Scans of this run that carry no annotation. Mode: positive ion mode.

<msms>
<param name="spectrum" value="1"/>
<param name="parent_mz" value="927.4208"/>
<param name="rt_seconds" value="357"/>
<masses>133.0826 223.1491 567.2963 687.3423 865.4177 867.4097 868.4082 924.5484 925.4377 927.4174</masses>
<heights>127 101 109 147 195 367 98 197 872 999</heights>
</msms>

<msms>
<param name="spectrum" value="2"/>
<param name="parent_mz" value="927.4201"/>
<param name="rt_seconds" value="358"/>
<masses>133.0855 209.1368 211.1499 485.2933 567.2863 867.4025 868.4084 923.5544 925.4373 927.4308</masses>
<heights>123 132 134 202 159 255 192 257 934 999</heights>
</msms>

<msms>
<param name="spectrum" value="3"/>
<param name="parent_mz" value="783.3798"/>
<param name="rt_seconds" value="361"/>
<masses>133.0836 133.0981 172.1431 481.2920 663.3401 721.3721 723.3638 779.3784 781.3954 783.3774</masses>
<heights>119 100 87 92 207 118 289 220 794 999</heights>
</msms>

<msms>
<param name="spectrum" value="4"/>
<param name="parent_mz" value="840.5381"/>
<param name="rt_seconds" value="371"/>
<masses>89.0597 133.0855 227.2010 228.2041 639.3567 836.5863 837.5044 838.0050 838.5097 840.5374</masses>
<heights>16 19 34 22 24 15 63 75 33 999</heights>
</msms>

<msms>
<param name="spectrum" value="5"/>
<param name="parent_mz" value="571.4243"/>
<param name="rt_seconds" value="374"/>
<masses>89.0602 133.0863 227.2009 228.2043 553.3954 554.3990 571.4257</masses>
<heights>42 47 999 170 121 43 78</heights>
</msms>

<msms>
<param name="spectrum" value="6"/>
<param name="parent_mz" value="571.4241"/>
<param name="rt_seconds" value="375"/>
<masses>89.0603 133.0865 227.2010 228.2043 553.3951 554.3976 571.4236</masses>
<heights>45 54 999 170 122 45 89</heights>
</msms>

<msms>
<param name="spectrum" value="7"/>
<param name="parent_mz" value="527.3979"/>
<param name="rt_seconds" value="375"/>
<masses>133.0859 227.2009 228.2045 509.3700</masses>
<heights>44 999 157 146</heights>
</msms>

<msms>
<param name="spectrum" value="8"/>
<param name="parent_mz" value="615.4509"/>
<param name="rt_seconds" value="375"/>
<masses>89.0601 133.0865 227.2008 228.2042 597.4210 598.4239 615.4507</masses>
<heights>50 55 999 167 101 42 110</heights>
</msms>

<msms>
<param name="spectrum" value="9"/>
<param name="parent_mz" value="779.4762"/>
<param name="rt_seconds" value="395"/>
<masses>133.0841 133.1026 221.1442 227.2012 228.2071 325.2727 723.3866 775.5209 777.4952 779.4770</masses>
<heights>30 34 26 77 31 33 41 86 50 999</heights>
</msms>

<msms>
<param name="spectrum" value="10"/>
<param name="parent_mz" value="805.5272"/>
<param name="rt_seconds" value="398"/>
<masses>89.0584 133.0857 171.1164 309.2592 629.3594 749.4089 801.5216 801.5737 803.4498 805.5292</masses>
<heights>69 66 23 32 26 35 34 24 23 999</heights>
</msms>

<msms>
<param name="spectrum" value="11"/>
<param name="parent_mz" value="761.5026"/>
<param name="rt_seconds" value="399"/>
<masses>89.0587 133.0838 184.0713 307.2679 383.2996 585.3471 705.3826 757.5505 759.4767 761.5023</masses>
<heights>28 24 34 18 20 21 26 25 23 999</heights>
</msms>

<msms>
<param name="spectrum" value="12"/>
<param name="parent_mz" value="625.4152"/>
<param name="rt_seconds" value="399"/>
<masses>227.2008 245.9363 393.9708 475.9916 540.0056 622.0283 623.0319</masses>
<heights>160 47 46 51 80 999 288</heights>
</msms>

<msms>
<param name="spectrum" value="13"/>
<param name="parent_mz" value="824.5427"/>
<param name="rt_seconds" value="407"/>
<masses>255.2334 256.2336 595.3304 820.5898 824.5435</masses>
<heights>31 14 22 20 999</heights>
</msms>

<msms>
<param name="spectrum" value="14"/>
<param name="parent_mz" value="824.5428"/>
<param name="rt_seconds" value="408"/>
<masses>255.2307 256.2356 595.3305 820.5887 824.5433</masses>
<heights>28 17 22 20 999</heights>
</msms>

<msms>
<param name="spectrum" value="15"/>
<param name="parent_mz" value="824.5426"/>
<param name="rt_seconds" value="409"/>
<masses>255.2323 256.2362 595.3260 820.5872 824.5436</masses>
<heights>22 23 22 17 999</heights>
</msms>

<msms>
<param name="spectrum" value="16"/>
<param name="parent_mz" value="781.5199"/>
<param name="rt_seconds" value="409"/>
<masses>779.5139 781.5200</masses>
<heights>999 100</heights>
</msms>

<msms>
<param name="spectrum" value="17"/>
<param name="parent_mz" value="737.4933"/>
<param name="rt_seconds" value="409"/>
<masses>735.4877 737.4946</masses>
<heights>999 104</heights>
</msms>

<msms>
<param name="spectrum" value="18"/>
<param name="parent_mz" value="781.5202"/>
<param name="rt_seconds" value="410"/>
<masses>779.5135 781.5201</masses>
<heights>999 104</heights>
</msms>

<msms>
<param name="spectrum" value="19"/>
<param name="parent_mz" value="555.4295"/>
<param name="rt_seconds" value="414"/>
<masses>255.2321 256.2351 537.4001 538.4039 555.4299</masses>
<heights>999 194 146 49 65</heights>
</msms>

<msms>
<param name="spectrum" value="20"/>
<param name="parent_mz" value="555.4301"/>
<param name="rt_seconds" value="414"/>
<masses>255.2323 256.2353 537.4008 538.4034 555.4297</masses>
<heights>999 182 203 67 85</heights>
</msms>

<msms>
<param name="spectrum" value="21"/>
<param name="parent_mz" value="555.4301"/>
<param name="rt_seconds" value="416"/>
<masses>255.2323 256.2345 537.4000 538.4033 555.4300</masses>
<heights>999 157 136 52 59</heights>
</msms>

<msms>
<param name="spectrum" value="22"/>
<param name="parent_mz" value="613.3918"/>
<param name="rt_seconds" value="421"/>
<masses>199.1328 227.1989 373.1918 374.3146 459.2616 475.2442 550.3421 610.3607 611.3764 613.3912</masses>
<heights>75 38 26 26 59 96 37 141 59 999</heights>
</msms>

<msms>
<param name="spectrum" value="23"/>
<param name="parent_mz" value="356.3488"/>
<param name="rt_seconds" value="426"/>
<masses>95.0865 135.1191 310.3117 313.2829 321.3140 331.3023 333.3041 338.3413 339.3483 356.3536</masses>
<heights>82 93 145 110 119 316 101 999 245 79</heights>
</msms>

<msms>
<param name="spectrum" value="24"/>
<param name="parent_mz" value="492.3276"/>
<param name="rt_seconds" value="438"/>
<masses>87.0456 89.0617 133.0866 166.0901 171.1377 239.2362 283.2627 284.2700 372.2690 377.2139</masses>
<heights>52 91 60 91 145 86 999 334 61 53</heights>
</msms>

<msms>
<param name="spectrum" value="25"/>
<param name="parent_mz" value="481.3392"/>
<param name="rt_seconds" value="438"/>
<masses>89.0611 133.0869 177.1133 221.1373 265.1667 283.2629 284.2648</masses>
<heights>181 245 139 40 48 999 181</heights>
</msms>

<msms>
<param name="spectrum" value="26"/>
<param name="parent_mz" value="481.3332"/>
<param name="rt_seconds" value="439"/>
<masses>89.0605 133.0869 177.1119 283.2630 284.2660</masses>
<heights>177 113 86 999 151</heights>
</msms>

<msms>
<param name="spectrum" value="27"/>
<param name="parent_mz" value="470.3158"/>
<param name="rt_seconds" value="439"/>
<masses>89.0614 177.1140 239.2473 283.2635 284.2673 333.1870 470.3181</masses>
<heights>42 44 42 999 229 48 147</heights>
</msms>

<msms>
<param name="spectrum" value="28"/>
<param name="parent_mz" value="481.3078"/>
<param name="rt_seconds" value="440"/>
<masses>89.0595 133.0868 177.1125 239.2345 283.2634 284.2657 479.3464 481.3073</masses>
<heights>197 234 114 34 800 171 32 999</heights>
</msms>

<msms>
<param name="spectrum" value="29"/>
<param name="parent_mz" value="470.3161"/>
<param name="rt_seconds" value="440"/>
<masses>85.1022 89.0595 133.0913 166.0886 239.2369 283.2639 284.2679 470.3128</masses>
<heights>47 167 61 47 108 999 221 100</heights>
</msms>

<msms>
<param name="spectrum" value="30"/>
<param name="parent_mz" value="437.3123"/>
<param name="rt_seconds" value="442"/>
<masses>89.0596 98.9851 133.0854 155.1011 177.1116 221.1418 239.2377 283.2623 284.2681</masses>
<heights>149 162 256 82 151 42 69 999 168</heights>
</msms>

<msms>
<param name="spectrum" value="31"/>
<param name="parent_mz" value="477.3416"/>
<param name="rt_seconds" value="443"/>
<masses>98.9846 117.0518 119.0846 122.1071 177.1650 255.2332 256.2348 283.2632 388.2549</masses>
<heights>175 48 41 51 48 999 124 133 42</heights>
</msms>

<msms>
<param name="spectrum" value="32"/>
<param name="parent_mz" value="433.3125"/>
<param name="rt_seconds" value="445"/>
<masses>98.9845 116.9996 117.0950 120.0943 133.0812 153.9747 243.1368 255.2309 256.2358 431.2679</masses>
<heights>408 59 50 69 77 59 59 999 230 82</heights>
</msms>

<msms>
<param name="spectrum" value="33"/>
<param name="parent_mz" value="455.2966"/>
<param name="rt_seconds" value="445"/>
<masses>117.0902 227.2030 236.0412 283.2627 290.0751 395.7251 396.2327 409.9084 411.4573 455.3011</masses>
<heights>97 148 127 181 97 166 106 97 109 999</heights>
</msms>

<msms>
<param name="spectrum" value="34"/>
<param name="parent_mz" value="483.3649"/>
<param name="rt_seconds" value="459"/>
<masses>89.0593 481.3522</masses>
<heights>125 999</heights>
</msms>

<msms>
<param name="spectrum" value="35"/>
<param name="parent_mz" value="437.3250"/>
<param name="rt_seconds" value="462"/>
<masses>98.9845 111.1149 116.9954 232.0861 250.1938 340.7172 370.0255 379.3193 435.2161 437.3246</masses>
<heights>223 11 34 16 13 22 11 11 12 999</heights>
</msms>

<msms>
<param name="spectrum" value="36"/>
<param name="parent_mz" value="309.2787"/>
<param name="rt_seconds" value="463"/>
<masses>95.0873 97.1008 127.0349 136.1332 165.1676 200.8580 236.2113 272.8771 307.2311 309.2805</masses>
<heights>80 64 116 75 64 61 77 100 80 999</heights>
</msms>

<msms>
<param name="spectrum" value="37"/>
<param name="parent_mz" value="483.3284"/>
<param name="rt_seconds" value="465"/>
<masses>93.0695 97.1045 98.9079 101.0976 144.0749 175.1307 302.8778 424.2075 481.3509 483.3292</masses>
<heights>45 56 47 51 47 103 60 45 999 597</heights>
</msms>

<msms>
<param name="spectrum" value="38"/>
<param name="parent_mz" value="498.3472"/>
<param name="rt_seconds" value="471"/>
<masses>89.0607 133.0862 175.0960 177.1140 199.1292 221.1355 311.2939 312.2965 495.8309 498.3515</masses>
<heights>247 293 45 103 57 61 999 310 52 111</heights>
</msms>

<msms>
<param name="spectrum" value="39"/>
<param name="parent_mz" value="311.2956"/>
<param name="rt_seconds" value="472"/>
<masses>75.0456 95.0856 98.0623 171.1174 175.0801 270.2570 270.3220 271.2557 309.3045 311.2964</masses>
<heights>81 84 78 84 81 96 99 63 51 999</heights>
</msms>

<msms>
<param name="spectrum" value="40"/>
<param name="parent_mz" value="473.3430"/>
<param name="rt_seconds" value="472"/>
<masses>87.0442 89.0608 133.0855 221.1394 267.2712 283.2607 311.2945 312.2984 324.3253 470.3474</masses>
<heights>68 228 203 68 65 110 999 264 93 67</heights>
</msms>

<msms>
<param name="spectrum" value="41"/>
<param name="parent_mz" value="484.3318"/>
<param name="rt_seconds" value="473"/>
<masses>85.1024 89.0636 95.0816 133.0900 232.1317 267.2686 311.2937 312.2953 355.3282 482.3568</masses>
<heights>68 80 60 70 58 91 999 195 54 61</heights>
</msms>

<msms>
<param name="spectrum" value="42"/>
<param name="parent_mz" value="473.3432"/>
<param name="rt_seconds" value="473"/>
<masses>87.0452 89.0600 133.0856 143.1099 177.1131 265.1678 267.2631 311.2953 312.2975 313.2977</masses>
<heights>59 188 239 43 104 55 61 999 281 49</heights>
</msms>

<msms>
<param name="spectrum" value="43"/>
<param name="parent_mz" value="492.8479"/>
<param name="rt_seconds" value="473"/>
<masses>89.0597 133.0869 177.1108 311.2958 312.2988</masses>
<heights>128 147 111 999 198</heights>
</msms>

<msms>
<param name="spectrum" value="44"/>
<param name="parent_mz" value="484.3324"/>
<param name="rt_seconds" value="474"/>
<masses>267.2699 311.2948 312.2968</masses>
<heights>51 999 195</heights>
</msms>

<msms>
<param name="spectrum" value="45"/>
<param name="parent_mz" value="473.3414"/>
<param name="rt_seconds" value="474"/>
<masses>89.0603 133.0869 177.1114 311.2945 312.2983 471.3252</masses>
<heights>338 226 71 999 192 43</heights>
</msms>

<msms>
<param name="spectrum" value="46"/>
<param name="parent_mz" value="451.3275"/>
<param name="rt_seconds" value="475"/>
<masses>85.1032 89.0598 98.9848 109.1024 133.0853 175.1001 177.1134 221.1408 311.2946 312.2978</masses>
<heights>45 379 94 73 381 48 131 50 999 271</heights>
</msms>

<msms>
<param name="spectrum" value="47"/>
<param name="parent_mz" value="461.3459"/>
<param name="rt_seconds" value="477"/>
<masses>283.2621 284.2657 311.2923</masses>
<heights>999 177 100</heights>
</msms>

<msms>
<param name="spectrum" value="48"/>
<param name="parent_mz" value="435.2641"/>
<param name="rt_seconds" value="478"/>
<masses>98.9857 116.9955 137.1301 161.0495 194.9921 202.1374 205.0121 212.1640 219.0300 435.2587</masses>
<heights>999 137 140 107 101 107 143 114 88 264</heights>
</msms>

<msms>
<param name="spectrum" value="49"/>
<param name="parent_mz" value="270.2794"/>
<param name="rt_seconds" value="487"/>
<masses>111.1144 252.2682 270.2811</masses>
<heights>28 31 999</heights>
</msms>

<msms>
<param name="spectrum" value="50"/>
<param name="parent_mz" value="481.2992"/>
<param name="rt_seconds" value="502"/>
<masses>85.1040 87.0430 98.9887 99.0242 135.1194 177.1127 185.1313 203.1209 262.2594 376.4640</masses>
<heights>203 999 325 236 244 284 236 227 179 276</heights>
</msms>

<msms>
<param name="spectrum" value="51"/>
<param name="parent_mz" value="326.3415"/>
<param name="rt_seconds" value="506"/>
<masses>87.0455 123.1189 149.0668 159.1147 188.1518 199.1435 201.1383 284.2981 285.2986 326.3444</masses>
<heights>101 125 125 60 95 72 98 713 268 999</heights>
</msms>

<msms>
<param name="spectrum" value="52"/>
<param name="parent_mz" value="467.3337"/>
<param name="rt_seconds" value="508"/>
<masses>87.0454 134.0860 137.0921 153.1322 195.1254 255.2185 436.1572 459.2784 465.3622 467.3355</masses>
<heights>70 70 87 75 77 65 67 67 70 999</heights>
</msms>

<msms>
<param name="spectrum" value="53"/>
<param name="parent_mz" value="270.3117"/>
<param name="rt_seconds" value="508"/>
<masses>141.1612 151.1477 191.1431 226.2557 252.2082 270.3134</masses>
<heights>66 88 53 103 103 999</heights>
</msms>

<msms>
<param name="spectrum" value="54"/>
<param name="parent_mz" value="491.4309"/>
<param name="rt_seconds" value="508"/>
<masses>89.0596 113.1347 118.9676 133.0845 134.0845 239.1483 311.2924 312.2957 341.3426 491.4374</masses>
<heights>178 94 72 500 111 474 999 242 102 629</heights>
</msms>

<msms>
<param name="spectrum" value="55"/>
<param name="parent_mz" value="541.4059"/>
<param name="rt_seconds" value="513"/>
<masses>87.0439 97.1112 117.0904 142.0286 145.0807 238.1963 283.2617 539.3625 539.4369 541.4084</masses>
<heights>71 64 139 64 52 67 67 102 98 999</heights>
</msms>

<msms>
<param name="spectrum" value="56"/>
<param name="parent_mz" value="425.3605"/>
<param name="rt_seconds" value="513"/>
<masses>87.0450 95.0859 159.0152 293.2300 304.9759 311.2910 343.8207 407.2430 423.3098 425.3579</masses>
<heights>139 65 74 84 90 65 99 84 136 999</heights>
</msms>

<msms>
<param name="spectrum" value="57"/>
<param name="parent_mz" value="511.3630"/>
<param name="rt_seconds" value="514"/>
<masses>117.0901 137.1054 204.1537 227.1978 257.3093 471.0612 508.5432 509.4039 509.5511 511.3605</masses>
<heights>68 86 72 174 77 70 496 127 550 999</heights>
</msms>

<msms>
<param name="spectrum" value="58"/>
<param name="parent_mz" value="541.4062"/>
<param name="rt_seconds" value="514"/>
<masses>85.0666 87.0447 123.1002 131.0838 227.2024 251.1886 282.2763 283.2573 539.2419 541.4030</masses>
<heights>92 166 97 83 208 97 133 103 78 999</heights>
</msms>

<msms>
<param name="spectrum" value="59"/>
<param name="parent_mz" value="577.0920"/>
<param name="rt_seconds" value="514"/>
<masses>86.0598 117.0899 131.0951 144.1017 160.1227 189.1391 227.2012 339.3274 575.3793 575.4129</masses>
<heights>838 275 131 129 219 133 999 173 135 122</heights>
</msms>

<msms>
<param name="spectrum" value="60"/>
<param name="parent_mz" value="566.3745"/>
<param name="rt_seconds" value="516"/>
<masses>87.0483 175.1360 227.2003 233.1822 282.2751 283.2592 283.2837 310.3122 564.3969 566.3736</masses>
<heights>148 228 598 123 253 108 168 238 244 999</heights>
</msms>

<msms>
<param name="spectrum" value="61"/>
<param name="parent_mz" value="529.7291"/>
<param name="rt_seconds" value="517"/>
<masses>117.0910 123.0852 157.1211 166.1263 175.1338 176.1347 233.1717 339.3276 351.2986 527.4012</masses>
<heights>999 82 75 92 921 274 420 328 84 194</heights>
</msms>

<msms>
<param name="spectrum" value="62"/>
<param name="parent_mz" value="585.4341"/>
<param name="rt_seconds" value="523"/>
<masses>87.0440 117.0532 117.0916 175.1370 185.1407 237.2168 465.4037 558.0283 583.4025 585.4357</masses>
<heights>99 71 87 82 76 69 128 80 139 999</heights>
</msms>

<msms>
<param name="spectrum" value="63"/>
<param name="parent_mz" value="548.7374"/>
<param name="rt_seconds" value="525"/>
<masses>115.0726 117.0928 146.1130 175.1327 199.1684 227.2006 228.2069 233.1760 311.2926 546.4237</masses>
<heights>174 726 385 999 662 249 174 161 129 135</heights>
</msms>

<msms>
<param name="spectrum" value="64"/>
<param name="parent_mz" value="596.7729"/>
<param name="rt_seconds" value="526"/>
<masses>86.0603 117.0561 117.0909 144.1001 175.1318 227.1984 233.1732 310.3083 311.2967 593.6050</masses>
<heights>999 202 641 592 500 339 243 268 393 197</heights>
</msms>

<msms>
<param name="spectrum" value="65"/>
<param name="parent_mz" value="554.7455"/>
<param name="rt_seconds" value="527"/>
<masses>81.0323 99.0833 117.0922 137.1318 146.1110 175.1342 227.2057 233.1726 255.1613 311.3044</masses>
<heights>198 188 999 171 254 442 241 346 389 191</heights>
</msms>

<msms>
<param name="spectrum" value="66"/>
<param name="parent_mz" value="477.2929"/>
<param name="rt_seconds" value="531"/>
<masses>98.9841 267.1724 268.1761 309.1031 365.1787 421.2271 435.3605</masses>
<heights>999 120 43 42 74 47 149</heights>
</msms>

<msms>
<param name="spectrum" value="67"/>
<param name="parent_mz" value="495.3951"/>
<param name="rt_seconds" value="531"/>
<masses>98.9850 104.1085 185.0969 217.1253 227.1992 267.1722 435.3602 465.3819 493.2275 493.5361</masses>
<heights>999 55 55 57 61 221 195 59 103 83</heights>
</msms>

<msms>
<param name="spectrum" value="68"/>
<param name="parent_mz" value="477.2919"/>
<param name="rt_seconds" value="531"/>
<masses>98.9843 116.9914 267.1704 268.1751 435.3625 436.3625</masses>
<heights>999 50 173 57 190 53</heights>
</msms>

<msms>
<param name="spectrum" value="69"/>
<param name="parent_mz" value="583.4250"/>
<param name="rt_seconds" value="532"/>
<masses>111.0362 208.9263 229.2105 233.1754 255.2318 273.1882 281.2743 437.7544 581.5427 583.4188</masses>
<heights>99 120 93 138 111 129 99 114 132 999</heights>
</msms>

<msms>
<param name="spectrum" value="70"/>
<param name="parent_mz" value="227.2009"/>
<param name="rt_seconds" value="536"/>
<masses>105.0727 114.0535 163.1565 184.9867 204.9667 227.2021</masses>
<heights>75 55 132 66 61 999</heights>
</msms>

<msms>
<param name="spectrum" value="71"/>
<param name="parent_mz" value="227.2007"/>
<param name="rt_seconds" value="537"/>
<masses>85.1011 131.1286 149.0944 158.9847 184.2038 186.0942 186.9567 223.8700 227.2020</masses>
<heights>66 63 60 69 132 66 55 49 999</heights>
</msms>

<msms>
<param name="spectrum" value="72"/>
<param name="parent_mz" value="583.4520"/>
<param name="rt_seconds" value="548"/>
<masses>115.0732 117.0897 157.1255 175.1341 204.1530 233.1759 283.2603 580.5430 581.4362 583.4552</masses>
<heights>60 176 69 114 101 69 89 95 999 511</heights>
</msms>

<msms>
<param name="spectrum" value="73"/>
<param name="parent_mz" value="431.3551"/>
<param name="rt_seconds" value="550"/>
<masses>85.1044 98.9847 116.9961 151.0761 167.0707 191.1065 205.1269 429.2836 429.3688 431.3501</masses>
<heights>53 999 104 45 203 47 49 72 46 296</heights>
</msms>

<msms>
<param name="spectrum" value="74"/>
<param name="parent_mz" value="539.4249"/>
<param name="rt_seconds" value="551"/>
<masses>87.0447 223.0641 281.2935 282.2795 283.2705 283.2875 299.3149 536.5710 537.5399 539.4278</masses>
<heights>132 120 211 999 94 120 160 98 199 284</heights>
</msms>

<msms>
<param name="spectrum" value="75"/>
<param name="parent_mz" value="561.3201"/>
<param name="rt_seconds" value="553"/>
<masses>124.0875 171.1398 227.2006 281.2954 282.2772 283.2642 309.3274 310.3112 559.3807 561.3242</masses>
<heights>545 317 511 299 999 598 268 585 543 739</heights>
</msms>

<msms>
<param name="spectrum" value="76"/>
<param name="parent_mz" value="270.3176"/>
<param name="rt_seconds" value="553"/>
<masses>184.2079 236.2308 251.1699 270.3153</masses>
<heights>95 108 81 999</heights>
</msms>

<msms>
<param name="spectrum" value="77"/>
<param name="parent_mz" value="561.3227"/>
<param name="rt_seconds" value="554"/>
<masses>124.0866 281.3015 282.2810 283.2852 299.2943 305.2237 310.3118 541.5154 559.3796 561.3249</masses>
<heights>301 99 631 110 81 90 753 78 493 999</heights>
</msms>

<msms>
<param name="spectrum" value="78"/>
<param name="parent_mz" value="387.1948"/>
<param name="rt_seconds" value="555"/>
<masses>89.0628 143.9588 205.1923 341.1953 353.2919 384.3800 385.2653 385.2887 385.3419 387.1974</masses>
<heights>82 58 70 91 67 67 116 186 64 999</heights>
</msms>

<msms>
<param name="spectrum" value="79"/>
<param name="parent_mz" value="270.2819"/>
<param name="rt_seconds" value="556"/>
<masses>85.0950 94.0736 96.0895 109.0979 187.1038 189.1663 226.2519 254.2441 270.2798</masses>
<heights>159 239 168 230 186 248 283 230 999</heights>
</msms>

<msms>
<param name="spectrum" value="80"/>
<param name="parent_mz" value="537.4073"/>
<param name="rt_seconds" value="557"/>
<masses>87.0413 198.9030 233.1739 281.2988 282.2791 283.2830 299.3024 349.2320 355.0676 437.4158</masses>
<heights>130 65 100 87 999 378 156 57 63 55</heights>
</msms>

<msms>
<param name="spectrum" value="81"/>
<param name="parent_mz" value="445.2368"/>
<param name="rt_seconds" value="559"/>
<masses>139.0681 166.1038 177.0954 203.1774 255.2346 417.3646 426.3142 443.2945 443.3340 445.2397</masses>
<heights>100 110 103 155 110 87 116 369 944 999</heights>
</msms>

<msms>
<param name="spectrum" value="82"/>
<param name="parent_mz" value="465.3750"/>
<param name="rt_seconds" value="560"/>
<masses>130.0794 149.0510 167.0398 177.1145 223.0639 224.0750 302.1436 376.1694 421.3583 432.3856</masses>
<heights>651 767 999 511 651 999 697 651 743 674</heights>
</msms>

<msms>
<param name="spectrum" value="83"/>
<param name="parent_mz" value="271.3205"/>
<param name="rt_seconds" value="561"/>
<masses>147.0460 189.1638 194.9638 196.0883 271.3175</masses>
<heights>359 258 247 348 999</heights>
</msms>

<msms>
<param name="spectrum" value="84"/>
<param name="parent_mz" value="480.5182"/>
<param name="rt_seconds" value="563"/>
<masses>87.0416 98.9850 117.0893 145.0856 161.1350 199.1095 224.2688 228.2285 396.8500 480.5141</masses>
<heights>152 355 86 123 112 83 94 183 94 999</heights>
</msms>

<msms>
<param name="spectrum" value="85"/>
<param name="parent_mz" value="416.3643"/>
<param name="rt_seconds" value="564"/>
<masses>150.0696 151.0778 152.0801 159.1144 163.0742 191.1049 206.1306 220.1376 235.1466 416.3673</masses>
<heights>127 775 73 63 57 135 76 68 53 999</heights>
</msms>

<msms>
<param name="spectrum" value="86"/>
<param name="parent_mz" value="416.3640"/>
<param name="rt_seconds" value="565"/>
<masses>119.0875 123.0819 150.0675 151.0764 152.0751 153.0818 191.1068 373.3232 388.3281 416.3645</masses>
<heights>86 71 98 817 71 89 213 56 56 999</heights>
</msms>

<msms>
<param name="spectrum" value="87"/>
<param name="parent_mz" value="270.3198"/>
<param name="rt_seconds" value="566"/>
<masses>81.0722 86.1039 111.1148 171.0880 197.9974 270.3179</masses>
<heights>71 71 97 73 88 999</heights>
</msms>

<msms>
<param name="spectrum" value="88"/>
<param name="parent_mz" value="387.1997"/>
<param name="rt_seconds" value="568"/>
<masses>95.0862 97.1040 147.1135 156.1445 284.1728 341.1918 378.8567 385.2073 385.2599 387.1970</masses>
<heights>63 95 63 84 103 126 71 84 152 999</heights>
</msms>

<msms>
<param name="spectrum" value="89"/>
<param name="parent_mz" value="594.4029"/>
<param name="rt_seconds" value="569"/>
<masses>87.0464 89.0608 108.0888 227.2007 310.3106 311.3062 584.4312 591.6655 592.5846 594.4056</masses>
<heights>111 133 119 141 327 180 113 130 127 999</heights>
</msms>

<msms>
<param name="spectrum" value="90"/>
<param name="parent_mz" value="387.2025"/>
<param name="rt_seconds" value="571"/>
<masses>151.0969 191.0732 225.9947 267.0239 302.1546 341.1972 371.3182 385.1636 385.2806 387.2012</masses>
<heights>79 62 93 67 59 205 67 62 278 999</heights>
</msms>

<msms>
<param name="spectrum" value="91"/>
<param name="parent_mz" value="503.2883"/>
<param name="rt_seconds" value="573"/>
<masses>85.1000 189.1280 323.1886 349.2532 383.1986 401.2361 457.2718 501.3318 501.3858 503.2825</masses>
<heights>68 59 65 59 59 96 71 210 105 999</heights>
</msms>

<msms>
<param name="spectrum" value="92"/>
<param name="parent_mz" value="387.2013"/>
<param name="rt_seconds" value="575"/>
<masses>85.0640 133.0863 222.2252 341.1985 342.1992 364.8312 385.2000 385.2550 385.2965 387.2002</masses>
<heights>40 75 71 165 54 100 42 318 73 999</heights>
</msms>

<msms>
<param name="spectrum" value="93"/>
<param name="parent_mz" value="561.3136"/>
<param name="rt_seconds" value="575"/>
<masses>100.0789 213.1220 281.2917 282.2825 299.3092 310.3098 327.3321 559.2796 559.3826 559.5167</masses>
<heights>96 64 84 197 106 237 78 106 999 68</heights>
</msms>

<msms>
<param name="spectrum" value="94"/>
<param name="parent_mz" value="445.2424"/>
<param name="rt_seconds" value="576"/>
<masses>262.1199 311.1834 353.2283 399.2316 431.9268 442.2687 443.2291 443.2957 443.3344 445.2403</masses>
<heights>58 63 58 161 104 70 65 147 325 999</heights>
</msms>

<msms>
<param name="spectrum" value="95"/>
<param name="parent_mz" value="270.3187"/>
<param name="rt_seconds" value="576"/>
<masses>123.1013 161.0979 197.0793 268.2647 270.3156</masses>
<heights>49 57 29 41 999</heights>
</msms>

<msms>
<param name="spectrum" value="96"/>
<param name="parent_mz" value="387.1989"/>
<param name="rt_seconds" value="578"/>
<masses>184.8871 212.1992 283.1744 295.1903 341.1978 371.2236 383.1302 385.2499 385.2876 387.1962</masses>
<heights>64 53 130 47 153 53 55 139 158 999</heights>
</msms>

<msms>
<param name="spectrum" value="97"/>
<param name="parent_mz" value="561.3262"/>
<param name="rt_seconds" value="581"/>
<masses>87.0460 98.9832 143.0832 282.2772 283.2827 310.3122 515.3181 559.3817 559.5112 561.3303</masses>
<heights>88 64 66 334 97 283 124 999 80 964</heights>
</msms>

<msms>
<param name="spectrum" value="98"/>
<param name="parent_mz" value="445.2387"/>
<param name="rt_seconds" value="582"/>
<masses>99.1180 240.1911 272.1963 292.2225 399.2383 411.1891 441.0876 443.2963 443.3310 445.2409</masses>
<heights>53 56 101 53 91 61 51 312 710 999</heights>
</msms>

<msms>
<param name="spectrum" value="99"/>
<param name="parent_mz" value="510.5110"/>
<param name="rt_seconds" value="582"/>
<masses>253.2608 254.2480 271.2736 281.2934 282.2825 283.2805 299.3104 310.3138 508.5977 510.5098</masses>
<heights>144 999 208 94 247 202 115 133 78 200</heights>
</msms>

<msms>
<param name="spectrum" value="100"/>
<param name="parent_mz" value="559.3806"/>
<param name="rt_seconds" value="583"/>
<masses>87.0441 124.0870 125.0888 225.1548 283.2659 466.3460 515.3176 556.5547 557.3749 559.3800</masses>
<heights>116 219 125 103 128 110 219 106 125 999</heights>
</msms>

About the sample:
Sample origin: Homo sapiens
Instrument: maXis
Study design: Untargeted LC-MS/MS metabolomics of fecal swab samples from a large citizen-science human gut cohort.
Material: feces
Clinical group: unhealthy (not otherwise specified)
Extract: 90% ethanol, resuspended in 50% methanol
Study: AmericanGut3K dataset
Tags: Fecal
